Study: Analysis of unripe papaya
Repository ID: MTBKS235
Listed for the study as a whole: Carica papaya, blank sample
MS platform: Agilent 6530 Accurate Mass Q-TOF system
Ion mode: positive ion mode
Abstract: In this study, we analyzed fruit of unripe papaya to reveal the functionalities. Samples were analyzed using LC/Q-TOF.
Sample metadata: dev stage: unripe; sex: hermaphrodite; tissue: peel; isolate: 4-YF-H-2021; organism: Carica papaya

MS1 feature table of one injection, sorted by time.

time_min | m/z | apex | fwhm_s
7.81 | 191.954 | 1.7e3 | 13
7.82 | 113.964 | 1.6e3 | 3
7.85 | 156.970 | 1.2e3 | 5
7.86 | 111.984 | 1.3e3 | 16
7.86 | 131.931 | 1.2e3 | 7
7.87 | 249.995 | 1.8e3 | 12
7.87 | 172.969 | 1.4e3 | 10
7.87 | 98.977 | 1.4e3 | 4
7.88 | 140.955 | 1.9e3 | 23
7.89 | 128.951 | 3.0e3 | 353
7.92 | 98.974 | 1.2e3 | 3
7.95 | 139.966 | 1.4e3 | 9
7.96 | 249.995 | 1.8e3 | 6
7.96 | 186.959 | 1.6e3 | 3
7.97 | 159.966 | 1.2e3 | 5
8.01 | 140.956 | 1.9e3 | 5
8.01 | 98.975 | 1.4e3 | 4
8.02 | 112.957 | 2.0e3 | 15
8.02 | 140.953 | 2.0e3 | 3
8.02 | 186.961 | 1.4e3 | 3
8.03 | 98.980 | 1.6e3 | 7
8.04 | 122.053 | 2.4e3 | 21
8.05 | 186.960 | 1.3e3 | 1
8.06 | 157.965 | 2.2e3 | 184
8.07 | 159.968 | 1.1e3 | 6
8.10 | 140.955 | 1.9e3 | 5
8.10 | 182.985 | 2.4e3 | 3
8.10 | 959.964 | 1.9e3 | 21
8.10 | 100.933 | 1.3e3 | 5
8.13 | 116.052 | 1.2e3 | 18
8.14 | 176.930 | 2.7e3 | 28
8.14 | 139.965 | 1.5e3 | 9
8.15 | 172.975 | 1.5e3 | 5
8.16 | 143.959 | 1.3e3 | 30
8.16 | 159.969 | 1.3e3 | 4
8.16 | 98.975 | 1.3e3 | 7
8.17 | 100.933 | 1.2e3 | 3
8.17 | 154.966 | 1.3e3 | 12
8.20 | 156.973 | 1.1e3 | 2
8.24 | 100.932 | 1.4e3 | 2
8.24 | 172.972 | 1.5e3 | 5
8.24 | 191.957 | 1.3e3 | 3
8.25 | 140.955 | 2.1e3 | 13
8.25 | 139.964 | 1.5e3 | 5
8.26 | 122.053 | 2.4e3 | 21
8.29 | 98.982 | 1.3e3 | 4
8.30 | 154.967 | 1.2e3 | 4
8.31 | 87.925 | 2.0e3 | 104
8.35 | 158.001 | 2.8e3 | 3
8.36 | 172.974 | 1.5e3 | 6
8.37 | 186.960 | 1.5e3 | 2
8.37 | 100.933 | 1.3e3 | 2
8.37 | 98.978 | 1.3e3 | 9
8.37 | 129.970 | 1.2e3 | 12
8.38 | 157.966 | 2.1e3 | 4
8.38 | 154.966 | 1.3e3 | 19
8.41 | 191.954 | 1.4e3 | 29
8.42 | 121.138 | 1.7e3 | 5
8.42 | 98.978 | 1.2e3 | 2
8.42 | 139.965 | 1.5e3 | 7
8.43 | 112.956 | 1.5e3 | 2
8.44 | 70.957 | 1.2e3 | 2
8.45 | 156.969 | 1.2e3 | 6
8.46 | 694.140 | 1.3e3 | 21
8.49 | 249.996 | 1.9e3 | 20
8.49 | 133.067 | 1.7e3 | 10
8.49 | 116.053 | 1.2e3 | 12
8.49 | 175.017 | 1.2e3 | 3
8.50 | 186.959 | 1.6e3 | 5
8.50 | 191.953 | 1.4e3 | 7
8.50 | 142.962 | 2.0e3 | 18
8.50 | 959.964 | 1.8e3 | 21
8.50 | 159.968 | 1.3e3 | 19
8.51 | 143.959 | 1.7e3 | 34
8.51 | 157.965 | 2.4e3 | 26
8.53 | 139.967 | 1.5e3 | 10
8.54 | 112.957 | 1.7e3 | 6
8.56 | 156.972 | 1.3e3 | 18
8.58 | 131.930 | 1.4e3 | 19
8.58 | 99.969 | 1.3e3 | 12
8.59 | 186.962 | 1.6e3 | 8
8.63 | 172.972 | 1.2e3 | 6
8.64 | 142.964 | 1.6e3 | 6
8.64 | 131.929 | 1.3e3 | 4
8.66 | 140.953 | 2.6e3 | 3
8.68 | 139.965 | 1.8e3 | 4
8.68 | 114.982 | 1.7e3 | 53
8.70 | 113.963 | 2.0e3 | 61
8.71 | 111.984 | 1.4e3 | 45
8.73 | 186.963 | 1.3e3 | 3
8.74 | 249.995 | 2.1e3 | 26
8.75 | 140.956 | 1.8e3 | 2
8.76 | 186.959 | 1.7e3 | 1
8.76 | 140.955 | 2.1e3 | 40
8.77 | 176.026 | 1.2e3 | 12
8.77 | 694.140 | 1.2e3 | 14
8.79 | 186.962 | 1.5e3 | 2
8.80 | 143.961 | 1.4e3 | 3
8.82 | 186.959 | 1.3e3 | 3
8.82 | 100.933 | 1.2e3 | 2
8.83 | 112.957 | 1.7e3 | 19
8.85 | 139.964 | 1.6e3 | 7
8.85 | 116.053 | 1.3e3 | 8
8.87 | 172.971 | 1.1e3 | 3
8.91 | 131.930 | 1.4e3 | 15
8.92 | 172.974 | 1.2e3 | 4
8.93 | 139.965 | 1.7e3 | 12
8.94 | 130.925 | 1.2e3 | 4
8.94 | 186.959 | 1.7e3 | 5
8.94 | 117.937 | 1.2e3 | 2
8.97 | 98.978 | 1.2e3 | 9
8.97 | 694.139 | 1.3e3 | 15
8.98 | 186.959 | 1.3e3 | 4
8.99 | 176.028 | 1.2e3 | 3
9.02 | 959.964 | 1.8e3 | 16
9.02 | 176.930 | 2.6e3 | 46
9.06 | 121.138 | 1.5e3 | 17
9.07 | 143.959 | 1.3e3 | 25
9.09 | 172.972 | 1.2e3 | 10
9.11 | 131.929 | 1.7e3 | 9
9.14 | 112.956 | 1.7e3 | 8
9.14 | 186.963 | 1.5e3 | 2
9.17 | 959.965 | 1.9e3 | 6
9.18 | 186.958 | 1.7e3 | 4
9.18 | 176.025 | 1.2e3 | 7
9.19 | 100.933 | 1.3e3 | 6
9.22 | 117.935 | 2.1e3 | 30
9.22 | 133.067 | 1.8e3 | 5
9.22 | 139.966 | 1.7e3 | 41
9.22 | 116.053 | 1.7e3 | 5
9.22 | 131.930 | 1.3e3 | 14
9.22 | 114.982 | 1.8e3 | 24
9.24 | 112.957 | 1.4e3 | 3
9.25 | 154.968 | 1.3e3 | 10
9.25 | 186.959 | 1.5e3 | 2
9.26 | 130.927 | 1.2e3 | 1
9.27 | 176.930 | 2.6e3 | 29
9.28 | 112.958 | 1.6e3 | 1
9.29 | 157.966 | 2.6e3 | 41
9.29 | 111.984 | 1.3e3 | 19
9.29 | 154.967 | 1.2e3 | 8
9.32 | 186.962 | 1.4e3 | 5
9.32 | 191.955 | 1.6e3 | 9
9.32 | 99.968 | 1.3e3 | 45
9.32 | 98.979 | 1.2e3 | 3
9.33 | 113.963 | 1.8e3 | 37
9.33 | 99.927 | 1.3e3 | 3
9.33 | 112.957 | 1.5e3 | 15
9.37 | 249.994 | 2.1e3 | 17
9.38 | 172.970 | 1.1e3 | 4
9.42 | 199.999 | 2.1e3 | 100
9.42 | 98.981 | 1.4e3 | 2
9.43 | 186.961 | 1.4e3 | 3
9.44 | 131.931 | 1.3e3 | 4
9.46 | 98.976 | 1.3e3 | 8
9.48 | 172.972 | 1.3e3 | 6
9.48 | 186.964 | 1.2e3 | 2
9.50 | 140.955 | 2.4e3 | 28
9.51 | 186.960 | 1.5e3 | 4
9.52 | 131.930 | 1.4e3 | 15
9.52 | 154.967 | 1.2e3 | 10
9.57 | 114.982 | 1.7e3 | 23
9.57 | 176.028 | 1.3e3 | 18
9.58 | 159.968 | 1.1e3 | 6
9.60 | 184.985 | 1.2e3 | 2
9.62 | 100.935 | 1.5e3 | 6
9.65 | 158.000 | 2.9e3 | 22
9.66 | 154.968 | 1.1e3 | 4
9.67 | 172.971 | 1.4e3 | 2
9.68 | 156.968 | 1.1e3 | 2
9.69 | 121.138 | 1.7e3 | 9
9.69 | 142.962 | 2.0e3 | 24
9.71 | 191.954 | 1.7e3 | 20
9.72 | 189.968 | 1.2e3 | 2
9.73 | 98.978 | 1.3e3 | 10
9.75 | 204.985 | 1.2e3 | 9
9.75 | 159.968 | 1.2e3 | 7
9.76 | 121.139 | 1.6e3 | 4
9.76 | 191.954 | 1.5e3 | 15
9.78 | 694.141 | 1.2e3 | 8
9.78 | 131.930 | 1.5e3 | 21
9.78 | 130.925 | 1.2e3 | 6
9.81 | 100.936 | 1.2e3 | 3
9.81 | 99.968 | 1.2e3 | 15
9.82 | 186.961 | 1.2e3 | 3
9.84 | 157.965 | 2.1e3 | 52
9.84 | 156.971 | 1.3e3 | 6
9.84 | 140.955 | 2.3e3 | 27
9.84 | 186.968 | 1.2e3 | 2
9.86 | 159.969 | 1.3e3 | 7
9.87 | 139.969 | 1.4e3 | 2
9.89 | 113.964 | 1.7e3 | 8
9.89 | 100.937 | 1.2e3 | 7
9.90 | 122.053 | 2.8e3 | 21
9.93 | 139.966 | 1.6e3 | 4
9.94 | 113.961 | 1.4e3 | 3
9.95 | 186.963 | 1.3e3 | 6
9.95 | 98.976 | 1.2e3 | 4
9.98 | 122.053 | 2.9e3 | 21
9.98 | 191.954 | 1.7e3 | 36
9.98 | 121.138 | 1.5e3 | 5
9.98 | 176.028 | 1.2e3 | 5
9.99 | 175.976 | 2.8e3 | 21
9.99 | 99.968 | 1.3e3 | 21
10.00 | 176.930 | 2.7e3 | 54
10.00 | 172.975 | 1.2e3 | 2
10.05 | 98.980 | 1.4e3 | 3
10.07 | 100.932 | 1.3e3 | 7
10.08 | 159.971 | 1.7e3 | 6
10.09 | 114.980 | 1.3e3 | 2
10.09 | 98.975 | 1.2e3 | 4
10.10 | 100.937 | 1.2e3 | 2
10.10 | 114.982 | 1.9e3 | 18
10.10 | 112.957 | 1.7e3 | 48
10.11 | 158.000 | 3.0e3 | 44
10.12 | 111.984 | 1.1e3 | 11
10.12 | 139.965 | 1.5e3 | 6
10.14 | 131.929 | 1.4e3 | 5
10.14 | 130.925 | 1.4e3 | 17
10.15 | 100.931 | 1.2e3 | 2
10.17 | 139.968 | 1.4e3 | 2
10.18 | 186.959 | 1.2e3 | 2
10.19 | 154.965 | 1.3e3 | 3
10.19 | 99.926 | 1.2e3 | 12
10.20 | 249.995 | 2.5e3 | 59
10.21 | 113.963 | 1.8e3 | 41
10.21 | 143.962 | 1.2e3 | 3
10.21 | 143.959 | 1.6e3 | 4
10.22 | 186.964 | 1.4e3 | 12
10.22 | 124.962 | 1.3e3 | 7
10.23 | 121.139 | 1.6e3 | 12
10.24 | 154.967 | 1.3e3 | 10
10.24 | 131.928 | 1.7e3 | 2
10.25 | 111.983 | 1.3e3 | 30
10.26 | 959.965 | 1.8e3 | 21
10.26 | 131.932 | 1.2e3 | 4
10.28 | 189.970 | 1.2e3 | 1
10.31 | 116.053 | 2.2e3 | 2
10.31 | 199.999 | 2.0e3 | 8
10.31 | 142.962 | 2.0e3 | 21
10.31 | 143.959 | 1.7e3 | 9
10.31 | 130.924 | 1.2e3 | 4
10.32 | 959.964 | 1.9e3 | 21
10.32 | 139.964 | 1.5e3 | 4
10.33 | 126.966 | 1.2e3 | 9
10.35 | 140.954 | 2.5e3 | 27
10.37 | 249.997 | 1.8e3 | 2
10.39 | 139.967 | 1.6e3 | 5
10.41 | 121.139 | 1.7e3 | 14
10.42 | 98.976 | 1.3e3 | 4
10.42 | 139.964 | 1.6e3 | 2
10.43 | 186.963 | 1.2e3 | 5
10.44 | 189.967 | 1.2e3 | 11
10.46 | 112.958 | 1.7e3 | 6
10.47 | 140.957 | 2.7e3 | 4
10.47 | 98.978 | 1.3e3 | 2
10.47 | 204.984 | 1.1e3 | 11
10.49 | 126.966 | 1.2e3 | 5
10.52 | 100.934 | 1.3e3 | 3
10.54 | 191.957 | 1.3e3 | 2
10.56 | 140.953 | 2.3e3 | 7
10.56 | 191.955 | 1.7e3 | 7
10.56 | 154.966 | 1.3e3 | 7
10.58 | 182.981 | 2.5e3 | 1
10.60 | 100.933 | 1.5e3 | 4
10.60 | 189.965 | 1.2e3 | 3
10.60 | 204.982 | 1.2e3 | 9
10.61 | 191.951 | 1.4e3 | 2
10.63 | 140.954 | 2.3e3 | 4
10.64 | 139.969 | 1.4e3 | 4
10.64 | 249.996 | 2.2e3 | 12
10.65 | 176.028 | 1.2e3 | 6
10.66 | 99.925 | 1.2e3 | 4
10.66 | 142.964 | 1.9e3 | 4
10.67 | 130.925 | 1.3e3 | 20
10.67 | 172.972 | 1.1e3 | 5
10.67 | 143.959 | 1.9e3 | 50
10.67 | 59.050 | 1.2e3 | 5
10.68 | 133.066 | 2.7e3 | 4
10.68 | 114.982 | 1.7e3 | 33
10.68 | 159.970 | 1.3e3 | 9
10.68 | 131.930 | 1.6e3 | 20
10.69 | 140.955 | 2.3e3 | 8
10.69 | 959.964 | 2.1e3 | 21
10.69 | 113.963 | 1.8e3 | 16
10.69 | 154.966 | 1.2e3 | 2
10.70 | 191.954 | 1.7e3 | 5
10.71 | 176.029 | 1.2e3 | 1
10.72 | 139.964 | 1.7e3 | 9
10.72 | 121.139 | 1.6e3 | 3
10.72 | 157.966 | 1.9e3 | 3
10.73 | 158.000 | 2.2e3 | 3
10.74 | 100.933 | 1.5e3 | 10
10.75 | 186.967 | 1.3e3 | 2
10.76 | 199.999 | 2.2e3 | 25
10.76 | 191.954 | 1.6e3 | 8
10.78 | 112.957 | 1.8e3 | 5
10.78 | 159.967 | 1.2e3 | 3
10.78 | 157.965 | 2.0e3 | 3
10.79 | 140.955 | 2.4e3 | 5
10.82 | 139.964 | 1.5e3 | 1
10.83 | 130.926 | 1.2e3 | 9
10.84 | 189.966 | 1.2e3 | 7
10.87 | 158.000 | 2.8e3 | 88
10.87 | 154.967 | 1.2e3 | 4
10.88 | 154.965 | 1.2e3 | 3
10.88 | 99.927 | 1.4e3 | 20
10.88 | 131.931 | 1.3e3 | 9
10.89 | 184.985 | 1.2e3 | 5
10.91 | 186.963 | 1.4e3 | 1
10.91 | 172.970 | 1.2e3 | 4
10.92 | 959.958 | 1.9e3 | 2
10.95 | 176.930 | 3.0e3 | 37
10.95 | 100.933 | 1.4e3 | 2
10.95 | 59.050 | 1.5e3 | 4
10.95 | 142.961 | 1.9e3 | 5
10.97 | 184.984 | 1.2e3 | 5
10.97 | 157.966 | 2.2e3 | 40
10.97 | 112.955 | 1.5e3 | 3
10.98 | 113.963 | 1.6e3 | 8
11.00 | 159.969 | 1.2e3 | 14
11.01 | 99.968 | 1.4e3 | 28
11.02 | 186.963 | 1.3e3 | 5
11.03 | 116.052 | 1.7e3 | 3
11.03 | 137.964 | 1.3e3 | 4
11.04 | 98.976 | 1.2e3 | 5
11.06 | 142.962 | 1.8e3 | 12
11.06 | 959.964 | 2.0e3 | 21
11.07 | 114.982 | 1.7e3 | 30
11.08 | 172.973 | 1.3e3 | 6
11.08 | 159.969 | 1.2e3 | 2
11.09 | 100.933 | 1.3e3 | 7
11.10 | 204.983 | 1.2e3 | 11
11.10 | 172.971 | 1.4e3 | 7
11.12 | 139.965 | 1.7e3 | 25
11.13 | 186.963 | 1.2e3 | 1
11.13 | 98.977 | 1.3e3 | 15
11.15 | 154.967 | 1.3e3 | 15
11.16 | 140.957 | 2.2e3 | 3
11.17 | 131.930 | 1.4e3 | 29
11.19 | 182.980 | 2.7e3 | 2
11.20 | 117.935 | 1.7e3 | 43
11.20 | 121.139 | 1.5e3 | 8
11.21 | 175.014 | 1.2e3 | 4
11.21 | 186.962 | 1.4e3 | 3
11.22 | 191.954 | 1.8e3 | 30
11.22 | 130.924 | 1.2e3 | 6
11.24 | 186.960 | 1.6e3 | 3
11.24 | 159.968 | 1.4e3 | 4
11.24 | 156.973 | 1.3e3 | 2
11.25 | 100.934 | 1.5e3 | 16
11.25 | 154.967 | 1.3e3 | 7
11.26 | 172.971 | 1.2e3 | 5
11.28 | 139.965 | 1.6e3 | 9
11.29 | 99.927 | 1.5e3 | 19
11.30 | 111.983 | 1.3e3 | 29
11.34 | 159.971 | 1.4e3 | 6
11.35 | 176.027 | 1.3e3 | 17
11.35 | 112.957 | 1.6e3 | 58
11.39 | 200.000 | 2.1e3 | 52
11.39 | 184.984 | 1.3e3 | 10
11.40 | 154.967 | 1.4e3 | 7
11.40 | 116.052 | 1.8e3 | 2
11.40 | 143.959 | 1.6e3 | 21
11.41 | 98.973 | 1.3e3 | 5
11.41 | 142.962 | 1.8e3 | 19
11.42 | 131.929 | 1.5e3 | 10
11.42 | 143.956 | 1.5e3 | 3
11.42 | 204.985 | 1.2e3 | 4
11.43 | 191.957 | 1.5e3 | 2
11.46 | 172.971 | 1.3e3 | 4
11.46 | 237.978 | 1.2e3 | 3
11.46 | 186.963 | 1.7e3 | 7
11.48 | 113.963 | 1.7e3 | 33
11.49 | 156.972 | 1.2e3 | 16
11.54 | 204.981 | 1.2e3 | 3
11.54 | 959.963 | 2.0e3 | 21
11.56 | 186.965 | 1.2e3 | 3
11.56 | 249.995 | 2.8e3 | 62
11.56 | 217.957 | 1.2e3 | 2
11.56 | 204.985 | 1.4e3 | 7
11.59 | 176.028 | 1.2e3 | 6
11.61 | 139.965 | 1.4e3 | 7
11.61 | 150.045 | 1.2e3 | 9
11.61 | 186.961 | 1.5e3 | 7
11.62 | 159.967 | 1.3e3 | 4
11.64 | 142.960 | 1.8e3 | 3
11.64 | 130.925 | 1.5e3 | 24
11.66 | 130.966 | 2.4e3 | 23
11.66 | 157.966 | 2.3e3 | 52
11.66 | 189.963 | 1.3e3 | 3
11.67 | 131.931 | 1.3e3 | 10
11.68 | 186.962 | 1.4e3 | 2
11.68 | 98.975 | 1.2e3 | 2
11.68 | 157.969 | 1.8e3 | 2
11.71 | 139.964 | 1.3e3 | 1
11.71 | 172.971 | 1.2e3 | 4
11.72 | 383.011 | 1.3e3 | 4
11.72 | 204.984 | 1.2e3 | 13
11.76 | 139.963 | 1.6e3 | 2
